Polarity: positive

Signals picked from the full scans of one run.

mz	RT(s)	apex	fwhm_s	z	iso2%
555.585	955	2.4e1	4	-	-
535.498	955	1.8e1	4	-	-
478.453	955	8.1e0	4	-	-
756.728	955	5.6e0	4	-	-
672.647	955	2.8e1	16	-	-
558.497	955	1.6e1	4	-	-
657.611	955	1.3e1	4	-	-
671.619	955	1.3e1	2	-	-
928.227	955	1.2e1	6	-	-
114.017	955	1.0e1	18	-	-
109.523	955	6.1e0	6	-	-
618.603	956	4.7e1	27	-	-
584.615	956	1.7e1	3	-	-
582.589	956	4.5e1	8	-	-
593.588	956	4.4e1	8	-	-
652.674	956	2.8e1	6	-	-
484.490	956	2.3e1	7	-	-
700.673	956	2.0e1	6	-	-
182.192	956	1.7e1	3	-	-
727.680	956	1.0e1	4	-	-
520.491	957	3.5e1	4	-	-
600.558	957	2.4e1	8	-	-
145.958	957	2.4e1	6	-	-
617.582	957	2.2e1	10	-	-
625.669	957	1.3e1	5	-	-
667.698	957	1.2e1	5	-	-
522.508	957	3.3e1	23	-	-
646.638	957	3.2e1	4	-	-
595.621	957	3.0e1	6	-	-
546.512	957	2.8e1	5	-	-
105.955	957	1.5e1	5	-	-
113.970	957	1.4e1	4	-	-
730.705	957	1.0e1	5	-	-
581.584	958	3.5e1	7	-	-
526.536	958	3.3e1	6	-	-
285.312	958	3.0e1	5	-	-
601.538	958	2.4e1	5	-	-
572.514	958	1.8e1	5	-	-
644.612	958	3.5e1	6	-	-
688.680	958	3.0e1	6	-	-
668.619	958	2.1e1	4	-	-
715.202	958	2.0e1	5	-	-
702.694	959	2.0e1	5	-	-
527.442	959	1.2e1	4	-	-
490.439	959	8.1e0	4	-	-
100.956	959	5.4e0	4	-	-
508.483	959	3.0e1	3	-	-
676.680	959	2.9e1	8	-	-
113.017	959	2.7e1	14	-	-
145.962	959	2.4e1	4	-	-
100.016	959	2.3e1	8	-	-
494.471	959	2.1e1	6	-	-
589.549	959	1.9e1	4	-	-
511.513	959	1.7e1	4	-	-
136.026	959	1.6e1	12	-	-
687.668	959	1.4e1	5	-	-
115.970	959	1.2e1	3	-	-
105.957	959	9.1e0	14	-	-
662.665	960	4.1e1	6	-	-
666.668	960	3.8e1	9	-	-
591.568	960	3.3e1	5	-	-
643.606	960	1.4e1	5	-	-
613.546	960	1.2e1	4	-	-
481.458	960	7.1e0	3	-	-
528.565	960	1.6e1	9	-	-
397.304	960	1.6e1	5	-	-
250.184	960	1.6e1	6	-	-
712.648	960	1.2e1	4	-	-
693.711	960	1.1e1	3	-	-
602.569	961	4.1e1	4	-	-
718.726	961	1.9e1	3	-	-
547.510	961	1.7e1	5	-	-
615.582	961	1.7e1	3	-	-
579.582	961	3.3e1	6	-	-
182.197	961	2.7e1	4	-	-
642.614	961	2.4e1	13	-	-
528.549	961	1.9e1	4	-	-
599.538	961	1.7e1	3	-	-
500.515	961	1.5e1	5	-	-
149.027	961	1.2e1	9	-	-
422.377	961	6.1e0	7	-	-
112.117	961	5.1e0	6	-	-
634.635	962	3.9e1	5	-	-
619.603	962	3.5e1	3	-	-
569.605	962	2.4e1	5	-	-
100.013	962	2.1e1	10	-	-
631.613	962	2.0e1	5	-	-
527.556	962	1.5e1	6	-	-
466.435	962	1.2e1	7	-	-
624.519	962	8.8e0	3	-	-
452.423	962	7.1e0	5	-	-
660.645	962	3.7e1	19	-	-
454.442	962	1.7e1	4	-	-
241.890	962	1.6e1	4	-	-
149.933	962	8.1e0	5	-	-
553.554	963	4.4e1	10	-	-
534.513	963	3.1e1	3	-	-
339.354	963	2.2e1	4	-	-
715.188	963	2.0e1	9	-	-
273.168	963	1.9e1	9	-	-
654.604	963	1.8e1	4	-	-
685.659	963	1.0e1	4	-	-
650.660	964	4.1e1	10	1	-
638.663	964	3.4e1	7	-	-
518.487	964	1.7e1	6	-	-
742.704	964	1.3e1	3	-	-
183.971	964	1.2e1	5	-	-
115.967	964	1.2e1	10	-	-
355.283	964	1.1e1	3	-	-
124.088	964	1.0e1	3	-	-
664.679	964	3.6e1	10	-	-
700.675	964	1.5e1	5	-	-
570.593	965	2.5e1	5	-	-
103.961	965	2.5e1	8	-	-
597.630	965	1.9e1	5	-	-
453.791	965	1.2e1	4	-	-
499.532	965	1.1e1	4	-	-
636.637	965	4.7e1	6	-	-
609.621	965	3.2e1	7	-	-
498.530	965	1.9e1	4	-	-
629.579	965	1.9e1	7	-	-
170.108	965	1.3e1	7	-	-
657.601	965	1.3e1	5	-	-
630.600	966	4.2e1	22	1	-
648.652	966	3.9e1	4	-	-
605.580	966	3.2e1	6	-	-
635.630	966	2.3e1	9	-	-
529.448	966	8.1e0	5	-	-
562.546	966	4.0e1	11	-	-
526.538	966	3.3e1	3	-	-
512.523	966	3.1e1	10	-	-
182.195	966	2.3e1	4	-	-
674.646	966	2.2e1	4	-	-
675.674	966	1.6e1	9	-	-
682.616	966	1.5e1	7	-	-
507.474	966	1.0e1	5	-	-
596.612	967	4.6e1	22	-	-
638.658	967	3.5e1	5	1	-
581.587	967	3.2e1	4	-	-
565.556	967	2.9e1	7	-	-
273.175	967	2.2e1	3	-	-
706.725	967	1.9e1	5	-	-
521.480	967	1.8e1	7	-	-
101.512	967	1.1e1	3	-	-
101.015	967	8.7e0	4	-	-
537.531	967	2.7e1	6	-	-
555.571	967	2.6e1	4	-	-
482.468	967	2.0e1	5	-	-
544.480	967	1.5e1	5	-	-
464.419	967	8.1e0	6	-	-
149.935	967	7.1e0	6	-	-
609.609	968	2.5e1	7	-	-
487.352	968	9.6e0	5	-	-
624.647	968	4.2e1	11	-	-
563.543	968	2.8e1	6	-	-
637.649	968	2.8e1	4	-	-
406.334	968	2.7e1	13	-	-
702.691	968	2.1e1	6	-	-
573.510	968	1.5e1	4	-	-
500.533	968	1.5e1	4	-	-
587.520	968	1.4e1	2	-	-
513.543	968	1.2e1	6	-	-
595.599	969	4.1e1	4	-	-
728.701	969	1.6e1	4	-	-
149.032	969	1.5e1	9	-	-
676.673	969	3.8e1	7	-	-
524.526	969	3.7e1	6	-	-
660.652	969	3.7e1	6	-	-
102.132	969	3.4e1	20	-	-
537.516	969	2.6e1	4	-	-
510.498	969	2.5e1	3	-	-
603.581	969	2.4e1	10	-	-
704.710	969	1.8e1	5	-	-
143.965	970	4.4e1	5	-	-
548.525	970	3.7e1	5	-	-
498.498	970	2.3e1	4	-	-
726.670	970	1.2e1	4	-	-
143.963	971	3.7e1	7	-	-
674.667	971	3.0e1	19	-	-
607.610	971	3.0e1	7	-	-
589.561	971	2.7e1	6	-	-
647.610	971	2.5e1	5	-	-
613.562	971	1.6e1	4	-	-
527.435	971	8.2e0	6	-	-
664.678	971	4.0e1	7	-	-
163.994	971	8.1e0	6	-	-
678.696	972	2.5e1	3	-	-
514.532	972	1.4e1	4	-	-
545.496	972	9.2e0	5	-	-
550.528	972	4.3e1	6	-	-
141.962	972	4.2e1	10	-	-
243.892	972	3.6e1	4	-	-
560.536	972	2.7e1	3	-	-
111.522	972	2.5e1	5	-	-
704.705	972	2.2e1	4	-	-
677.653	972	2.2e1	3	-	-
556.579	972	1.8e1	3	-	-
685.654	972	1.1e1	5	-	-
646.627	973	3.6e1	9	-	-
103.964	973	2.9e1	4	-	-
699.600	973	1.7e1	2	-	-
282.242	973	8.1e0	5	-	-
534.512	973	2.8e1	7	-	-
512.531	973	2.7e1	5	-	-
628.587	973	2.7e1	5	-	-
142.996	973	1.6e1	9	-	-
284.915	973	1.4e1	3	-	-
113.967	973	1.0e1	5	-	-
582.600	974	4.6e1	8	-	-
146.983	974	3.3e1	6	-	-
621.603	974	3.1e1	4	-	-
672.636	974	2.8e1	7	-	-
141.990	974	2.8e1	2	-	-
684.637	974	2.6e1	5	-	-
649.655	974	2.1e1	5	-	-
528.547	974	1.7e1	3	-	-
715.211	974	1.4e1	3	-	-
102.097	974	1.2e1	4	-	-
523.529	974	1.1e1	4	-	-
536.516	974	4.1e1	4	-	-
576.563	974	4.1e1	8	-	-
524.516	974	4.0e1	5	-	-
616.586	974	3.3e1	11	-	-
574.533	974	3.0e1	8	-	-
676.682	974	3.0e1	7	-	-
100.015	974	1.5e1	3	-	-
101.511	974	1.1e1	3	-	-
505.452	974	1.1e1	5	-	-
406.336	975	2.7e1	8	-	-
273.178	975	2.3e1	2	-	-
927.259	975	2.2e1	6	-	-
656.673	975	1.3e1	4	-	-
521.505	975	1.2e1	5	-	-
399.318	975	1.1e1	4	-	-
721.737	975	9.1e0	4	-	-
101.013	975	9.1e0	5	-	-
115.966	975	6.1e0	4	-	-
562.537	975	4.5e1	21	-	-
620.612	975	3.9e1	4	-	-
565.553	975	3.6e1	4	-	-
605.573	975	3.3e1	7	-	-
223.993	975	2.4e1	3	-	-
537.527	975	2.2e1	7	-	-
740.697	975	2.0e1	4	-	-
587.532	975	1.9e1	7	-	-
696.667	975	1.6e1	5	-	-
693.684	975	1.6e1	5	-	-
494.469	975	1.5e1	15	-	-
671.627	975	1.4e1	4	-	-
691.712	975	1.2e1	6	-	-
469.452	975	8.1e0	4	-	-
650.663	976	3.7e1	10	-	-
561.511	976	2.1e1	9	-	-
339.363	976	2.1e1	3	-	-
530.469	976	1.6e1	4	-	-
544.500	976	1.4e1	9	-	-
113.016	976	1.3e1	11	-	-
171.152	976	1.2e1	4	-	-
688.668	976	2.5e1	7	-	-
498.519	976	2.3e1	7	-	-
575.535	976	2.1e1	15	-	-
610.631	977	3.9e1	13	-	-
607.589	977	3.4e1	5	-	-
581.579	977	3.2e1	3	-	-
537.521	977	2.6e1	5	-	-
631.602	977	1.6e1	5	-	-
170.102	977	1.3e1	4	-	-
591.559	977	3.5e1	8	-	-
619.605	977	2.6e1	5	-	-
672.647	977	2.2e1	6	-	-
186.984	977	1.8e1	6	-	-
715.695	977	1.0e1	4	-	-
694.724	977	1.0e1	5	-	-
142.098	977	9.7e0	4	-	-
644.611	978	3.0e1	10	-	-
529.557	978	8.1e0	6	-	-
638.668	978	3.5e1	3	-	-
103.959	978	2.7e1	15	-	-
669.590	978	1.4e1	4	-	-
470.475	978	1.3e1	3	-	-
110.021	978	1.3e1	4	-	-
514.543	978	1.1e1	10	-	-
744.745	978	1.1e1	3	-	-
575.409	978	9.1e0	6	-	-
618.598	979	4.4e1	8	-	-
540.554	979	3.9e1	3	-	-
636.652	979	3.8e1	4	-	-
217.109	979	1.8e1	6	-	-
105.958	979	1.7e1	5	-	-
656.641	979	1.6e1	3	-	-
573.509	979	1.4e1	5	-	-
632.614	979	4.5e1	13	-	-
660.653	979	4.0e1	11	-	-
664.669	979	3.9e1	3	-	-
536.526	979	3.7e1	5	-	-
184.989	979	3.5e1	10	-	-
496.500	979	2.4e1	8	-	-
524.525	980	3.7e1	12	-	-
508.491	980	3.0e1	11	-	-
652.679	980	2.6e1	7	-	-
145.961	980	1.8e1	5	-	-
157.090	980	1.2e1	5	-	-
610.623	980	3.8e1	3	-	-
526.547	980	2.9e1	12	-	-
498.497	980	2.2e1	6	-	-
546.501	980	2.1e1	4	-	-
149.930	980	8.1e0	4	-	-
599.515	981	1.8e1	4	-	-
691.672	981	1.7e1	6	-	-
100.095	981	7.7e0	4	-	-
664.676	981	3.3e1	3	-	-
690.690	981	3.0e1	7	-	-
658.633	981	2.7e1	13	-	-
141.001	981	2.2e1	3	-	-
670.615	981	2.1e1	5	-	-
541.544	981	1.3e1	2	-	-
129.995	981	9.1e0	7	-	-
560.512	982	2.4e1	7	-	-
508.470	982	1.9e1	4	-	-
598.515	982	1.4e1	4	-	-
141.964	982	4.1e1	8	-	-
607.593	982	3.0e1	6	-	-
182.194	982	2.8e1	9	-	-
574.539	982	2.8e1	6	-	-
662.667	982	2.7e1	4	-	-
927.247	982	1.9e1	5	-	-
521.487	982	1.3e1	5	-	-
529.432	982	8.7e0	5	-	-
553.553	983	3.6e1	12	-	-
642.593	983	2.3e1	5	-	-
572.530	983	2.0e1	6	-	-
129.989	983	9.1e0	5	-	-
621.619	983	2.6e1	5	-	-
136.027	983	2.1e1	7	-	-
659.608	983	1.6e1	5	-	-
548.530	984	2.5e1	5	-	-
535.506	984	2.0e1	12	-	-
689.674	984	1.7e1	4	-	-
528.544	984	1.5e1	8	-	-
124.090	984	1.1e1	8	-	-
243.128	984	8.9e0	7	-	-
707.482	984	8.1e0	4	-	-
146.987	984	4.3e1	18	-	-
576.550	984	3.9e1	4	-	-
638.230	984	2.8e1	6	-	-
586.523	984	1.9e1	6	-	-
149.031	984	1.5e1	9	-	-
927.258	984	1.4e1	6	-	-
726.692	984	1.2e1	3	-	-
614.180	984	8.7e0	3	-	-
447.357	984	5.2e0	5	-	-
612.184	985	4.3e1	6	-	-
582.592	985	4.1e1	4	-	-
647.621	985	2.4e1	4	-	-
586.541	985	2.3e1	5	-	-
243.896	985	2.2e1	7	-	-
339.345	985	2.2e1	3	-	-
520.496	985	1.7e1	5	-	-
590.570	985	4.1e1	3	-	-
100.101	985	1.1e1	4	-	-
149.935	985	9.1e0	3	-	-
579.578	986	3.3e1	6	-	-
182.977	986	3.2e1	5	-	-
102.094	986	2.2e1	6	-	-
639.663	986	1.7e1	7	-	-
170.104	986	1.6e1	8	-	-
662.666	986	4.1e1	6	-	-
554.565	986	3.8e1	10	-	-
672.652	986	2.9e1	7	-	-
680.703	986	2.3e1	3	-	-
700.663	986	1.7e1	4	-	-
241.889	986	1.1e1	3	-	-
702.523	986	1.0e1	4	-	-
640.203	986	1.0e1	5	-	-
717.715	986	8.4e0	4	-	-
454.452	986	6.8e0	5	-	-
552.557	987	4.7e1	6	-	-
604.581	987	4.2e1	6	-	-
538.547	987	4.1e1	6	-	-
605.584	987	3.5e1	3	-	-
575.521	987	2.2e1	6	-	-
670.655	987	1.8e1	4	-	-
142.990	987	1.1e1	9	-	-
711.651	987	1.0e1	4	-	-
678.680	987	2.8e1	4	-	-
624.207	987	2.8e1	3	-	-
498.513	987	2.2e1	8	-	-
140.998	987	2.0e1	3	-	-
535.498	987	1.4e1	3	-	-
705.710	988	1.4e1	5	-	-
715.198	988	1.3e1	5	-	-
545.495	988	1.1e1	4	-	-
749.533	988	1.0e1	4	-	-
518.459	988	8.1e0	5	-	-
184.991	988	3.3e1	6	-	-
139.992	988	2.9e1	9	-	-
551.529	988	2.6e1	5	-	-
542.567	988	1.8e1	5	-	-
665.678	988	1.7e1	6	-	-
630.604	989	3.2e1	3	-	-
